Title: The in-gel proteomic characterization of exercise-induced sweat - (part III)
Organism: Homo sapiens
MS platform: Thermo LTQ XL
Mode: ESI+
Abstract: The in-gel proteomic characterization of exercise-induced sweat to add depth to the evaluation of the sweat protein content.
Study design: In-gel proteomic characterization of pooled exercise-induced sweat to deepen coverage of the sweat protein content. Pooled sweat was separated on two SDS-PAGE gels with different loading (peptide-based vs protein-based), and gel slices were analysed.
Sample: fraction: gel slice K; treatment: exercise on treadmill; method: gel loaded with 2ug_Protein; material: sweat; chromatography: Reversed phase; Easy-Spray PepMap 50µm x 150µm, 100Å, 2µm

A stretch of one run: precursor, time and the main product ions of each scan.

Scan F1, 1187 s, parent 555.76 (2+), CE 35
246.22	170
297.26	121
298.26	87
354.07	44
392.15	34
443.27	61
466.16	42
483.01	235
484.33	38
513.39	999
514.51	43
524.98	34
536.60	64
537.57	177
538.42	270
545.83	75
546.72	315
547.51	241
580.38	74
581.36	116
598.32	277
599.32	125
628.45	558
757.53	58
814.50	357
847.44	35
865.27	142
936.35	37

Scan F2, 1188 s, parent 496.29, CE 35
186.21	18
192.13	30
255.19	197
268.13	65
269.22	20
311.19	99
312.26	27
326.24	230
338.58	69
339.25	228
356.27	61
366.31	29
381.25	54
382.22	28
424.37	19
435.36	28
439.24	27
450.24	19
451.30	56
453.37	999
460.33	21
461.36	117
468.39	36
477.67	65
478.56	210
479.39	575
486.76	30
487.51	47

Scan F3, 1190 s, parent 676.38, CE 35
222.11	118
240.08	190
243.27	157
258.18	560
270.20	497
276.23	483
288.27	279
354.17	140
356.28	120
372.18	129
373.27	219
383.43	127
389.38	626
399.24	253
401.20	404
417.15	125
484.32	174
485.28	159
494.26	328
502.41	723
512.40	482
530.33	509
628.46	166
640.51	131
646.49	125
657.71	313
658.54	999
659.44	155

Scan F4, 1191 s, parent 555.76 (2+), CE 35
246.18	124
252.14	42
280.27	49
297.22	127
298.25	112
443.39	61
465.28	37
466.26	52
483.12	216
495.37	37
512.36	43
513.44	999
514.40	51
536.91	174
538.24	520
539.41	43
545.11	50
546.58	479
547.43	211
580.34	124
581.43	123
598.37	286
599.42	118
628.44	440
757.52	56
814.54	404
848.50	36
865.37	99

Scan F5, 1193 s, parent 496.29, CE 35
186.15	20
192.08	40
254.66	32
255.32	186
268.09	78
311.18	101
326.22	209
338.17	28
339.23	240
356.45	53
366.29	36
381.33	56
382.34	20
424.47	25
434.22	22
435.38	36
439.40	25
450.43	21
451.35	59
453.34	999
460.33	18
461.36	105
468.46	40
477.51	47
478.50	242
479.34	582
487.11	60
488.06	23

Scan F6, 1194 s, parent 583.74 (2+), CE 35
462.32	11
513.36	240
514.38	39
519.52	26
538.35	14
539.29	14
544.72	10
553.85	11
556.31	15
565.35	55
566.15	170
567.06	17
574.95	999
628.54	18
636.21	105
637.32	17
654.22	94
655.40	14

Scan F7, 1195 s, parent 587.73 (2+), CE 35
457.29	27
466.22	40
505.63	29
513.41	80
514.78	141
517.40	33
522.33	29
523.19	44
535.38	193
536.40	47
540.01	22
548.95	76
557.03	67
557.98	34
560.85	27
561.62	30
569.18	181
570.05	519
571.24	32
577.03	85
578.14	592
578.95	999
620.37	52
621.38	19
638.35	208
639.33	54
660.31	27
662.29	20

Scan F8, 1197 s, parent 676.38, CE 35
240.11	191
243.23	139
258.21	465
270.04	467
276.17	502
288.03	342
354.17	155
356.14	125
371.18	117
372.12	160
373.19	172
381.13	145
383.21	166
389.24	660
399.12	234
401.35	288
417.16	149
467.20	145
484.29	151
485.38	115
494.31	238
502.44	676
512.28	491
530.36	369
628.41	151
646.44	120
657.48	173
658.49	999

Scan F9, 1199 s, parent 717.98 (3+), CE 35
342.19	31
413.36	50
484.30	77
553.22	35
571.34	49
624.34	135
625.42	25
635.56	33
642.35	104
674.00	22
679.04	21
679.85	26
687.55	24
699.43	81
700.43	107
701.54	25
706.09	24
708.67	27
746.99	24
756.17	999
791.62	225
826.20	22
835.34	524
861.23	23
862.02	44
870.72	447
906.34	169
970.70	39

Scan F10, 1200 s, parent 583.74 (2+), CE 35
462.15	11
513.43	229
514.40	33
519.48	23
538.40	16
539.33	15
544.91	11
564.54	12
565.41	49
566.21	163
567.13	14
574.97	999
628.52	12
636.19	99
637.22	19
654.24	95
655.36	15

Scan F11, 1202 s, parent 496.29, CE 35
186.21	26
192.20	37
255.24	228
268.08	77
291.29	24
311.11	87
312.14	23
326.26	247
338.53	55
339.26	216
356.24	48
366.19	40
381.31	64
382.28	29
424.41	22
435.39	34
439.40	21
450.34	21
451.34	56
453.36	999
461.22	135
467.53	27
468.40	50
477.48	60
478.51	274
479.38	592
486.78	41
487.63	37

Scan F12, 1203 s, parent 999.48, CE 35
453.41	10
495.53	18
496.53	18
513.40	999
628.50	20
814.59	12
825.39	12
883.51	15
964.58	11
980.65	18
981.75	62
982.59	242

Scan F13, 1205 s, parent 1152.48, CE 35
475.33	51
476.40	39
513.41	214
517.45	34
518.44	41
535.45	107
536.47	104
537.51	37
638.37	40
639.39	38
909.53	61
977.57	77
988.63	41
995.62	136
1006.52	78
1039.52	35
1056.67	144
1074.10	90
1074.72	185
1091.64	49
1092.64	41
1098.74	43
1099.59	51
1115.80	124
1116.69	320
1117.73	98
1133.70	699
1134.68	999

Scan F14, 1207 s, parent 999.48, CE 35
495.44	21
496.49	24
513.44	999
628.46	22
814.65	10
883.26	21
884.48	11
955.18	12
964.57	15
980.38	19
981.82	91
982.73	247

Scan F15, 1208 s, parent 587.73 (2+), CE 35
466.39	30
505.66	38
513.45	87
514.83	146
517.33	43
522.52	39
523.31	36
535.39	185
536.43	49
540.02	21
548.02	24
549.01	69
557.03	87
557.97	38
560.82	26
561.53	34
569.12	154
569.89	428
570.51	151
571.39	26
576.87	62
578.11	621
578.95	999
620.34	53
621.35	21
638.33	195
639.33	52
660.31	24

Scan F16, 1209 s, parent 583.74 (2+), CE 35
462.37	15
513.38	233
514.40	41
519.45	33
538.26	15
539.20	16
544.73	10
556.51	19
565.11	55
566.20	223
573.58	21
574.95	999
628.47	14
636.22	112
637.31	20
654.27	92
655.25	15

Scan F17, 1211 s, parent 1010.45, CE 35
339.30	30
453.55	37
467.38	51
478.26	20
479.23	19
495.36	374
496.50	52
513.41	999
514.55	27
610.53	17
652.36	19
654.51	27
670.33	19
783.40	23
839.68	22
867.58	212
885.75	63
963.56	57
964.60	216
965.51	45
966.55	28
974.37	29
975.45	35
981.84	58
982.67	248
991.58	65
992.55	223
993.61	31

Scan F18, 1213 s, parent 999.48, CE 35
495.32	18
496.37	26
513.39	999
610.53	10
628.56	27
814.69	11
825.63	12
882.70	10
883.56	33
884.72	17
955.48	21
963.56	10
964.69	13
965.55	10
980.57	17
981.69	90
982.61	251

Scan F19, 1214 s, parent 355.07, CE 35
208.10	22
209.18	17
213.18	19
225.42	17
226.10	73
227.18	18
252.07	21
253.11	13
267.01	999
268.04	20
269.07	26
270.13	91
279.10	48
280.08	20
283.07	27
284.35	58
285.08	146
297.05	149
298.07	125
308.98	335
310.06	27
326.11	105
327.14	52
336.30	140
337.14	462
338.18	37
339.20	37
345.50	13

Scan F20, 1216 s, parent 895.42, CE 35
311.16	28
339.24	14
453.40	25
467.40	30
479.47	15
495.43	231
496.37	46
513.42	999
537.41	24
539.35	38
555.26	19
557.39	15
610.22	20
628.42	18
780.78	32
831.79	18
832.65	15
835.52	15
849.52	320
856.75	14
858.47	27
859.42	24
860.51	33
867.54	213
868.48	14
876.62	72
877.57	244
878.55	35

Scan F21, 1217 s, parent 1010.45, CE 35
311.22	14
339.06	34
453.38	38
467.42	45
478.37	23
479.47	18
495.41	364
496.51	37
513.43	999
514.45	47
610.44	17
628.38	24
652.48	21
654.56	35
867.75	147
885.62	59
895.37	17
963.73	75
964.68	192
965.63	49
966.59	23
974.02	28
974.68	24
981.83	60
982.72	271
991.72	88
992.60	228
993.70	33

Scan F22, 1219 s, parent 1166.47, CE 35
513.45	65
589.39	11
606.35	17
631.45	12
649.42	26
654.47	19
666.44	26
923.60	11
992.52	57
1010.55	13
1019.52	15
1020.60	16
1037.82	28
1070.66	16
1088.57	94
1105.88	19
1106.64	68
1112.60	20
1113.54	35
1130.58	193
1131.67	45
1147.97	85
1148.62	999
1149.53	40

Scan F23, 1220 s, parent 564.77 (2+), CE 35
226.04	39
246.18	172
258.11	58
297.18	103
302.15	33
337.12	32
354.06	114
373.22	44
443.38	110
465.23	40
466.23	47
483.20	241
501.38	33
513.40	999
547.04	270
555.99	54
580.31	42
581.34	60
598.27	194
599.36	37
616.36	108
628.49	880
752.32	51
757.50	123
814.50	274
865.37	113
885.60	131
936.37	38

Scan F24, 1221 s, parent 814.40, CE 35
495.47	11
496.44	21
513.47	999
628.44	35
797.50	11

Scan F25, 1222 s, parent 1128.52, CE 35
495.37	15
496.36	24
513.36	999
628.65	23
885.70	11
999.56	46
1093.60	11
1110.62	810
1111.78	28

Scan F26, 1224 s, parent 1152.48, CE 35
475.38	44
476.41	38
513.42	225
517.44	41
518.58	33
535.43	80
536.48	101
537.53	34
639.39	39
849.59	38
909.62	51
977.63	62
988.48	49
994.64	32
995.62	118
1006.54	77
1038.61	35
1039.72	40
1056.57	156
1074.54	280
1091.68	33
1092.69	54
1099.64	48
1116.00	152
1116.73	243
1117.72	106
1133.74	607
1134.65	999

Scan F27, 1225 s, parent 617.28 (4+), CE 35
484.22	90
488.58	65
503.16	130
513.37	171
514.47	69
544.04	65
544.96	65
554.51	60
571.00	59
578.94	50
581.40	293
582.32	86
586.85	155
587.64	69
597.51	58
598.86	443
599.59	673
600.50	225
601.63	53
606.82	177
608.09	999
608.90	190
609.68	55
652.28	129
737.02	122
920.16	78
977.55	73
978.17	82

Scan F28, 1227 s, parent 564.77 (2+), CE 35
226.13	34
246.17	179
258.11	63
297.08	91
337.18	36
354.11	121
373.16	41
443.33	108
465.21	44
466.22	60
483.17	262
484.27	32
501.28	35
513.44	999
547.08	260
555.87	58
580.22	33
581.34	62
598.24	193
599.32	32
616.26	129
628.43	944
752.41	45
757.49	139
814.51	298
865.37	144
885.54	129
936.38	39

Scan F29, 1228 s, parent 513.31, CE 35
155.05	98
157.08	37
175.13	326
186.04	48
226.20	36
229.21	29
240.22	33
246.15	36
255.12	92
268.14	362
311.25	350
326.34	73
338.45	83
339.21	420
356.25	143
357.28	42
359.41	39
366.17	44
381.31	52
416.30	75
435.37	36
451.34	56
453.40	300
461.35	37
478.48	90
479.41	224
495.36	560
496.39	999

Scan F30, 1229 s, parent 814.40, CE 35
495.41	11
496.48	20
513.41	999
628.53	29
797.53	10

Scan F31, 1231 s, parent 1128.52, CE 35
495.39	19
496.45	24
513.38	999
628.54	19
885.71	10
999.65	49
1093.64	11
1110.65	778
1111.66	29

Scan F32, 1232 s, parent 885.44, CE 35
339.27	10
453.39	11
495.39	16
496.39	27
513.40	999
628.60	24
867.50	23
868.61	10

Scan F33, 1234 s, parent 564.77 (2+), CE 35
226.12	37
246.16	179
258.26	53
297.05	90
337.27	34
354.13	120
373.25	48
443.29	96
465.30	43
466.23	54
483.20	251
484.24	31
501.26	34
513.47	999
547.04	282
555.77	58
580.40	43
581.26	49
598.18	215
599.25	31
616.30	116
628.47	908
752.26	44
757.49	141
814.57	260
865.42	132
885.54	137
936.42	38

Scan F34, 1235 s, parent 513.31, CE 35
155.05	93
157.05	36
158.11	34
175.07	330
186.05	49
240.05	34
246.23	32
255.14	84
267.55	31
268.15	343
311.19	396
326.17	93
338.40	79
339.27	409
356.26	132
357.40	46
359.31	42
366.30	38
381.28	55
416.31	73
435.37	43
451.40	60
453.39	344
461.46	41
478.39	78
479.37	215
495.40	591
496.41	999

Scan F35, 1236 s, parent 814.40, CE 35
495.42	14
496.54	22
513.44	999
628.44	34
797.52	11

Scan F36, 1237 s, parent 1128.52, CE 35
495.41	18
496.39	22
513.43	999
628.51	19
885.60	10
999.64	51
1093.78	10
1110.71	760
1111.69	30

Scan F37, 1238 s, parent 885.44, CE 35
495.45	17
496.43	28
513.44	999
628.39	24
867.52	25
868.57	12

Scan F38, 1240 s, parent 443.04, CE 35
155.99	46
178.05	31
200.02	347
232.07	88
234.11	34
245.02	13
246.20	21
257.24	12
265.10	331
266.07	999
266.96	11
292.05	15
308.05	13
323.10	167
334.01	30
336.19	119
352.08	13
355.15	12
373.17	67
379.27	11
384.16	30
385.18	22
408.06	19
424.14	58
425.16	132
426.12	435
433.17	15
434.48	19

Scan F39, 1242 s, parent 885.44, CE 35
311.26	10
339.35	10
453.39	12
495.43	19
496.37	28
513.36	999
628.48	25
769.32	12
866.66	11
867.57	21
868.58	15

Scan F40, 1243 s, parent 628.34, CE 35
416.42	10
513.43	999
609.45	10
610.41	32

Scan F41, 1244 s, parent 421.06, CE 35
124.08	11
178.03	20
210.02	999
306.92	14
349.26	11
386.19	15
393.16	12
402.38	43
403.27	163
404.15	295
411.51	18
412.24	12

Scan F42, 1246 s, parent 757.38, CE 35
496.38	11
513.38	999
628.46	14
738.44	14
739.53	79

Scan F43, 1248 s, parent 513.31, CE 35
155.03	85
157.02	33
175.11	310
186.16	38
240.04	32
246.18	35
255.17	66
268.15	338
311.22	342
326.23	80
338.16	58
339.22	410
342.31	29
356.25	127
357.29	41
359.37	33
366.24	39
381.38	52
399.35	34
416.34	71
435.37	32
451.43	50
453.39	297
461.38	36
478.42	59
479.37	217
495.36	542
496.37	999

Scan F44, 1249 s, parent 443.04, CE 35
156.04	60
178.07	27
199.99	364
232.02	82
234.16	35
265.05	282
266.04	999
292.01	12
308.12	12
320.20	12
323.02	137
334.00	30
336.11	125
352.14	12
355.11	13
367.11	14
373.07	57
383.32	10
384.07	24
385.31	22
408.08	16
424.06	43
425.05	111
426.06	438
433.61	17
434.31	26

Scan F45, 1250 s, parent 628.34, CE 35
416.41	12
513.37	999
610.43	40

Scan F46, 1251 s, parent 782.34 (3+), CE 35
647.38	73
649.61	999
660.28	377
666.23	114
689.94	701
710.70	263
726.46	126
727.13	98
734.48	47
736.12	74
742.30	784
746.12	99
747.12	47
752.96	265
759.04	86
762.30	67
764.43	56
771.01	84
789.72	78
805.41	137
806.68	52
825.17	125
850.02	67
860.73	66
885.90	55
973.62	61
974.28	50
1034.40	71

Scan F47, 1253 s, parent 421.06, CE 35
123.97	10
133.05	13
178.06	22
209.98	999
307.22	12
386.03	11
402.56	59
403.35	140
404.08	320

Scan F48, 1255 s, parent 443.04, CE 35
155.96	49
178.05	27
182.06	10
200.03	364
231.97	96
233.99	35
257.18	11
265.00	269
266.02	999
292.11	14
307.19	11
320.12	10
323.16	146
334.02	37
336.07	111
355.20	12
367.21	16
373.37	40
384.21	22
385.34	20
407.47	12
408.31	12
424.36	38
425.34	144
426.16	430
434.30	28

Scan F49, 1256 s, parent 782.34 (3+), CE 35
576.42	41
647.36	82
649.65	999
660.35	404
666.24	112
690.00	684
710.70	241
726.63	262
734.35	44
735.74	73
742.27	704
745.96	51
746.71	61
752.93	353
759.02	95
761.88	57
764.45	42
770.92	66
789.71	88
805.53	187
806.60	44
825.26	111
849.97	59
860.82	55
876.78	43
973.49	47
974.14	61
1034.39	71

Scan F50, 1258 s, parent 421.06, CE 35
133.02	11
178.07	23
210.02	999
385.98	12
402.20	24
403.19	131
404.10	311
411.43	12

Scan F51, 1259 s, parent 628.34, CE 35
416.35	11
513.47	999
610.43	40
611.45	12
